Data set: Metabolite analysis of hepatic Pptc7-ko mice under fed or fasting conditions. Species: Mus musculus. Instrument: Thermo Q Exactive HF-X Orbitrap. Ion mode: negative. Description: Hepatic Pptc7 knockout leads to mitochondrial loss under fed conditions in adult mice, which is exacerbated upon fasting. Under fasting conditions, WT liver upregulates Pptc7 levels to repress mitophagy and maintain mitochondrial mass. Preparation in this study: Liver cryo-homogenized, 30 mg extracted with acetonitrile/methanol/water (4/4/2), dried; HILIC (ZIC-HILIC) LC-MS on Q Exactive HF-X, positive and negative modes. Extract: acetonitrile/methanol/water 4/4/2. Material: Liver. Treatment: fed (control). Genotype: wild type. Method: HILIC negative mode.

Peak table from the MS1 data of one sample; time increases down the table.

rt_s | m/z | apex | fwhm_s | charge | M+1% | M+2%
36 | 166.9929 | 8.9e5 | 3 | - | - | -
37 | 156.9899 | 5.1e6 | 5 | - | - | -
37 | 223.0195 | 4.5e6 | 5 | - | - | -
37 | 73.0284 | 1.6e6 | 13 | - | - | -
37 | 103.9756 | 1.4e6 | 8 | - | - | -
37 | 130.9430 | 1.2e6 | 2 | - | - | -
37 | 146.9074 | 1.2e6 | 4 | - | - | -
37 | 102.0186 | 8.4e5 | 7 | - | - | -
37 | 330.9632 | 6.1e5 | 5 | - | - | -
37 | 124.0006 | 3.4e6 | 6 | - | - | -
37 | 305.0228 | 1.8e6 | 4 | - | - | -
38 | 337.2359 | 1.6e6 | 4 | - | - | -
38 | 116.9714 | 7.8e5 | 5 | - | - | -
38 | 360.1297 | 7.5e5 | 11 | - | - | -
38 | 418.9124 | 6.8e5 | 4 | - | - | -
38 | 286.9117 | 5.8e5 | 13 | - | - | -
38 | 208.9339 | 2.1e6 | 6 | - | - | -
38 | 286.9506 | 1.3e6 | 6 | - | - | -
38 | 333.1107 | 1.2e6 | 5 | - | - | -
38 | 848.5412 | 9.9e5 | 4 | 1 | 52 | -
38 | 173.9939 | 8.9e5 | 3 | - | - | -
38 | 108.9952 | 8.2e5 | 7 | - | - | -
38 | 336.9637 | 7.8e5 | 4 | - | - | -
38 | 387.0260 | 5.9e5 | 6 | - | - | -
39 | 790.5384 | 4.7e6 | 5 | 1 | 51 | 18
39 | 714.5077 | 4.4e6 | 5 | 1 | 42 | 16
39 | 169.0165 | 4.3e6 | 6 | - | - | -
39 | 857.5182 | 2.7e6 | 4 | - | - | -
39 | 742.5391 | 2.3e6 | 4 | 1 | 39 | -
39 | 844.5105 | 2.3e6 | 4 | 1 | 52 | 28
39 | 736.4921 | 2.2e6 | 6 | 1 | 44 | -
39 | 760.4921 | 1.7e6 | 6 | 1 | 51 | -
39 | 313.9307 | 1.2e6 | 9 | - | - | -
39 | 748.5249 | 1.1e6 | 4 | 1 | 27 | -
39 | 494.8278 | 1.0e6 | 18 | - | - | -
39 | 712.4922 | 9.8e5 | 3 | 1 | 35 | -
39 | 856.5104 | 9.0e5 | 4 | - | - | -
39 | 833.5167 | 8.5e5 | 3 | - | - | -
39 | 808.5107 | 6.2e5 | 5 | - | - | -
39 | 181.0135 | 6.2e5 | 3 | - | - | -
39 | 722.5130 | 6.1e5 | 4 | - | - | -
40 | 619.2888 | 5.2e6 | 8 | 1 | 32 | -
40 | 82.9531 | 3.9e6 | 5 | - | - | -
40 | 246.9400 | 2.5e6 | 5 | - | - | -
40 | 186.9728 | 1.8e6 | 5 | - | - | -
40 | 138.9519 | 1.3e6 | 4 | - | - | -
40 | 883.5336 | 1.3e6 | 3 | - | - | -
40 | 832.5110 | 6.7e5 | 4 | - | - | -
41 | 113.2803 | 1.1e6 | 6 | - | - | -
41 | 358.9621 | 7.9e5 | 4 | - | - | -
41 | 241.0726 | 7.0e5 | 8 | - | - | -
41 | 112.6913 | 1.6e6 | 4 | 3 | 15 | -
41 | 113.2789 | 1.6e6 | 2 | - | - | -
41 | 437.2402 | 1.0e6 | 9 | - | - | -
41 | 299.2588 | 7.0e5 | 6 | - | - | -
42 | 363.0178 | 1.9e6 | 3 | 1 | 22 | -
42 | 172.9400 | 1.2e6 | 4 | - | - | -
42 | 293.0156 | 8.9e5 | 4 | - | - | -
42 | 101.9328 | 8.3e5 | 8 | - | - | -
42 | 321.4122 | 7.6e5 | 4 | - | - | -
42 | 112.3729 | 6.8e5 | 3 | - | - | -
42 | 210.9621 | 6.4e5 | 6 | - | - | -
42 | 335.0230 | 6.2e5 | 7 | - | - | -
42 | 112.4318 | 6.1e5 | 3 | - | - | -
42 | 227.9818 | 1.1e6 | 6 | - | - | -
42 | 112.6269 | 9.6e5 | 4 | - | - | -
42 | 134.8936 | 8.3e5 | 6 | - | - | -
42 | 131.9433 | 8.1e5 | 8 | - | - | -
42 | 400.2158 | 8.1e5 | 4 | - | - | -
42 | 175.9806 | 6.5e5 | 5 | - | - | -
42 | 113.5422 | 5.8e5 | 6 | - | - | -
43 | 213.9632 | 3.7e6 | 4 | 1 | 11 | -
43 | 627.4988 | 2.3e6 | 3 | 1 | 48 | -
43 | 115.9195 | 1.1e6 | 10 | - | - | -
43 | 271.2277 | 1.0e6 | 6 | - | - | -
43 | 374.2001 | 6.2e5 | 4 | - | - | -
43 | 212.0053 | 3.2e6 | 5 | - | - | -
43 | 406.0209 | 1.9e6 | 4 | - | - | -
43 | 343.0255 | 1.6e6 | 4 | - | - | -
43 | 88.0394 | 9.9e5 | 18 | - | - | -
43 | 241.0868 | 8.8e5 | 3 | - | - | -
43 | 403.0468 | 8.4e5 | 4 | - | - | -
44 | 103.9199 | 3.3e6 | 3 | - | - | -
44 | 202.0537 | 2.2e6 | 4 | - | - | -
44 | 107.9192 | 1.3e6 | 3 | - | - | -
44 | 372.1845 | 1.2e6 | 4 | - | - | -
44 | 102.9225 | 1.2e6 | 3 | - | - | -
44 | 101.9218 | 1.1e6 | 3 | - | - | -
44 | 320.6703 | 1.1e6 | 5 | - | - | -
44 | 271.2065 | 8.7e5 | 3 | - | - | -
44 | 344.1534 | 8.2e5 | 4 | 1 | 34 | -
44 | 351.0542 | 7.3e5 | 3 | - | - | -
44 | 736.5219 | 5.8e5 | 3 | - | - | -
45 | 173.9859 | 2.5e6 | 4 | - | - | -
45 | 269.2121 | 9.6e5 | 10 | - | - | -
45 | 260.0233 | 9.6e5 | 4 | - | - | -
45 | 273.0765 | 6.9e5 | 3 | - | - | -
45 | 572.8053 | 6.3e5 | 16 | - | - | -
45 | 252.0366 | 6.2e5 | 4 | - | - | -
45 | 239.1648 | 6.1e5 | 6 | - | - | -
45 | 234.9212 | 5.3e6 | 18 | - | - | -
45 | 115.0754 | 3.0e6 | 5 | - | - | -
45 | 159.0654 | 1.3e6 | 5 | - | - | -
45 | 91.0291 | 9.9e5 | 10 | - | - | -
45 | 96.0081 | 7.7e5 | 6 | - | - | -
45 | 227.9966 | 6.6e5 | 4 | - | - | -
46 | 158.9410 | 9.4e5 | 3 | - | - | -
46 | 138.0551 | 8.7e5 | 4 | - | - | -
46 | 158.9515 | 7.5e5 | 4 | - | - | -
46 | 309.1706 | 7.2e5 | 5 | - | - | -
46 | 182.0451 | 5.2e6 | 4 | 1 | 8 | -
46 | 435.2021 | 2.3e6 | 4 | 1 | 17 | -
46 | 253.0502 | 1.9e6 | 6 | - | - | -
46 | 333.2069 | 1.3e6 | 5 | - | - | -
46 | 351.2200 | 1.1e6 | 15 | - | - | -
46 | 865.5021 | 8.7e5 | 5 | 1 | 49 | -
46 | 351.0904 | 8.6e5 | 3 | - | - | -
46 | 257.9898 | 8.2e5 | 7 | - | - | -
46 | 302.1427 | 7.5e5 | 4 | - | - | -
47 | 293.1757 | 4.9e6 | 4 | 1 | 20 | -
47 | 236.1050 | 1.5e6 | 4 | - | - | -
47 | 494.2945 | 1.3e6 | 4 | 1 | 22 | -
47 | 221.1543 | 1.2e6 | 4 | - | - | -
47 | 499.3086 | 1.0e6 | 3 | - | - | -
47 | 228.0695 | 6.5e5 | 3 | - | - | -
47 | 173.9566 | 3.7e6 | 55 | 1 | 14 | -
47 | 370.8684 | 3.4e6 | 17 | 1 | 26 | 17
47 | 174.9539 | 2.6e6 | 51 | - | - | -
47 | 85.0033 | 2.1e6 | 49 | - | - | -
47 | 127.0139 | 2.1e6 | 4 | - | - | -
47 | 471.1150 | 1.2e6 | 3 | - | - | -
47 | 155.9460 | 9.2e5 | 39 | - | - | -
47 | 210.9311 | 7.8e5 | 9 | - | - | -
47 | 348.1483 | 7.4e5 | 4 | - | - | -
47 | 130.9562 | 6.7e5 | 16 | - | - | -
47 | 75.0077 | 6.5e5 | 57 | - | - | -
47 | 275.0052 | 6.0e5 | 3 | - | - | -
47 | 262.1116 | 5.8e5 | 4 | - | - | -
48 | 501.3221 | 5.4e6 | 3 | 1 | 30 | -
48 | 247.0279 | 2.5e6 | 3 | - | - | -
48 | 171.1018 | 2.1e6 | 22 | 1 | 11 | -
48 | 260.0959 | 1.1e6 | 4 | - | - | -
48 | 188.0380 | 1.1e6 | 4 | - | - | -
48 | 310.9561 | 1.0e6 | 15 | - | - | -
48 | 203.0014 | 8.0e5 | 3 | - | - | -
48 | 492.2785 | 7.4e5 | 7 | 1 | 34 | -
48 | 430.8351 | 6.8e5 | 19 | - | - | -
48 | 352.8575 | 6.4e5 | 16 | - | - | -
48 | 426.1954 | 6.1e5 | 4 | - | - | -
48 | 273.1706 | 6.0e5 | 6 | - | - | -
49 | 248.9386 | 3.2e6 | 3 | - | - | -
49 | 476.2472 | 1.4e6 | 5 | 1 | 30 | -
49 | 101.0234 | 9.3e5 | 7 | - | - | -
49 | 91.0291 | 1.1e6 | 36 | - | - | -
49 | 482.2943 | 9.8e5 | 6 | 1 | 30 | -
50 | 181.9909 | 3.6e6 | 4 | 1 | 9 | -
50 | 474.2329 | 6.4e5 | 5 | - | - | -
50 | 192.9805 | 9.3e5 | 9 | - | - | -
51 | 248.0053 | 4.5e6 | 3 | - | - | -
51 | 203.9966 | 4.2e6 | 4 | 1 | 7 | -
51 | 83.0240 | 6.3e5 | 12 | - | - | -
51 | 137.0235 | 4.8e6 | 7 | 1 | 8 | -
51 | 393.0646 | 2.2e6 | 6 | 1 | 17 | -
51 | 93.0335 | 8.0e5 | 9 | - | - | -
52 | 142.9523 | 4.9e6 | 3 | - | - | -
52 | 138.9397 | 3.8e6 | 2 | - | - | -
52 | 193.9498 | 1.5e6 | 3 | - | - | -
52 | 139.9778 | 1.0e6 | 3 | - | - | -
52 | 233.8970 | 7.3e5 | 3 | - | - | -
52 | 233.8563 | 6.2e5 | 4 | - | - | -
53 | 178.8796 | 5.0e6 | 6 | - | - | -
53 | 364.0858 | 3.6e6 | 4 | 1 | 21 | -
53 | 157.9000 | 2.7e6 | 3 | - | - | -
53 | 180.8781 | 2.0e6 | 6 | - | - | -
53 | 236.0594 | 3.3e6 | 7 | 1 | 9 | -
53 | 345.1555 | 7.1e5 | 4 | - | - | -
54 | 311.0607 | 3.1e6 | 3 | - | - | -
54 | 186.0513 | 2.4e6 | 3 | - | - | -
54 | 314.0352 | 2.3e6 | 3 | - | - | -
54 | 90.0008 | 2.1e6 | 5 | - | - | -
54 | 154.0249 | 1.1e6 | 3 | - | - | -
54 | 349.9831 | 9.9e5 | 8 | - | - | -
54 | 279.9952 | 2.5e6 | 4 | - | - | -
54 | 171.0113 | 6.1e5 | 7 | - | - | -
55 | 146.9074 | 5.0e6 | 31 | - | - | -
55 | 249.0071 | 8.2e5 | 5 | - | - | -
55 | 341.1602 | 7.5e5 | 4 | - | - | -
55 | 95.0240 | 6.0e5 | 4 | - | - | -
55 | 236.8714 | 5.8e5 | 5 | - | - | -
55 | 148.9057 | 2.3e6 | 28 | - | - | -
56 | 125.0346 | 6.3e5 | 4 | - | - | -
56 | 243.8989 | 6.1e5 | 4 | - | - | -
57 | 121.0284 | 3.3e6 | 5 | - | - | -
57 | 217.8776 | 8.6e5 | 4 | - | - | -
57 | 231.9431 | 8.3e5 | 6 | - | - | -
57 | 198.9036 | 7.8e5 | 4 | - | - | -
57 | 119.9459 | 7.5e5 | 47 | - | - | -
57 | 254.9607 | 4.1e6 | 57 | - | - | -
57 | 333.1107 | 3.3e6 | 3 | 1 | 16 | 31
57 | 340.1397 | 2.0e6 | 3 | 1 | 19 | -
